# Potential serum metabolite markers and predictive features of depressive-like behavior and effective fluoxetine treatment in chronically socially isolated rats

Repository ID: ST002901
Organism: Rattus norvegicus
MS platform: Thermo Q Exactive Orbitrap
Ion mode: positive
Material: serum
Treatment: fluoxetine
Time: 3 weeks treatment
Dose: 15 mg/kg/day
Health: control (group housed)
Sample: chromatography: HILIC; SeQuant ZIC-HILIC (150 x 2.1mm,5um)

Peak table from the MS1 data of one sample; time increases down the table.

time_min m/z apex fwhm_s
27.08 94.065 1.9e4 47
27.13 106.052 5.1e4 204
27.19 74.096 1.0e6 67
27.19 76.039 4.7e4 17
27.30 141.113 1.5e5 67
27.30 83.078 3.6e4 97
27.30 133.063 3.4e4 30
27.36 84.057 6.2e5 71
27.36 60.045 5.5e5 34
27.36 92.037 3.0e4 191
27.58 83.080 7.6e4 20
27.58 75.100 4.7e4 91
27.64 132.102 7.1e5 33
27.64 84.057 6.9e5 17
27.64 88.039 4.8e5 33
27.64 67.042 2.3e5 40
27.64 133.063 3.1e4 13
27.64 191.962 2.9e4 124
27.64 79.990 2.6e4 91
27.64 240.105 2.0e4 77
27.69 79.029 3.7e5 221
27.69 76.039 5.1e4 60
27.69 420.331 2.0e4 84
27.75 105.042 3.9e5 27
27.75 105.953 2.0e4 187
27.80 81.048 4.4e4 27
27.86 80.033 2.0e4 30
27.91 72.081 1.7e5 23
27.91 110.522 3.3e4 27
27.97 83.080 6.2e4 44
28.03 238.104 3.6e4 57
28.03 95.056 2.0e4 162
28.08 118.086 1.1e6 107
28.08 74.096 7.8e5 20
28.08 132.102 7.1e5 74
28.08 88.039 5.9e5 30
28.08 130.086 4.1e5 114
28.08 67.042 2.3e5 44
28.08 120.055 1.5e5 463
28.08 87.100 2.7e4 90
28.08 163.133 1.9e4 157
28.14 108.068 3.7e5 135
28.14 83.040 6.8e4 20
28.14 106.052 5.2e4 37
28.14 124.089 5.0e4 64
28.14 100.072 3.3e4 17
28.14 100.079 3.1e4 80
28.19 110.020 4.3e5 81
28.19 83.051 1.1e5 30
28.19 83.069 9.9e4 24
28.19 130.533 4.4e4 77
28.19 759.570 2.1e4 140
28.25 232.912 2.2e4 126
28.25 328.915 2.2e4 27
28.36 110.521 2.5e4 14
28.36 810.597 2.5e4 143
28.42 84.081 8.1e5 77
28.42 88.039 5.6e5 20
28.42 90.055 4.3e5 107
28.42 96.057 3.3e4 200
28.42 215.979 3.3e4 67
28.42 241.001 2.5e4 81
28.47 60.045 1.2e6 67
28.47 83.051 1.2e5 17
28.47 172.956 8.0e4 126
28.47 131.533 4.7e4 34
28.47 76.039 4.3e4 17
28.47 89.507 4.2e4 57
28.47 109.022 2.9e4 67
28.47 132.531 2.0e4 50
28.47 232.988 2.0e4 104
28.53 83.080 7.7e4 17
28.53 82.053 5.1e4 342
28.59 94.065 4.7e4 17
28.59 109.521 2.7e4 101
28.64 61.040 9.7e5 14
28.64 74.096 6.5e5 44
28.70 88.039 6.5e5 30
28.70 82.048 2.7e5 51
28.70 213.983 1.3e5 126
28.70 100.072 5.3e4 71
28.70 83.046 5.1e4 47
28.70 100.079 4.6e4 71
28.70 758.566 4.3e4 91
28.70 83.048 4.2e4 166
28.70 356.351 4.2e4 100
28.70 199.975 3.8e4 94
28.70 127.039 3.2e4 37
28.70 111.020 2.7e4 65
28.70 782.566 2.7e4 64
28.70 230.915 2.6e4 34
28.70 142.123 2.2e4 44
28.70 122.060 2.1e4 27
28.70 282.278 2.0e4 121
28.76 342.336 3.8e5 92
28.76 366.336 2.3e5 92
28.76 370.367 2.0e5 79
28.76 83.052 1.4e5 30
28.76 83.069 1.2e5 14
28.76 390.336 1.1e5 51
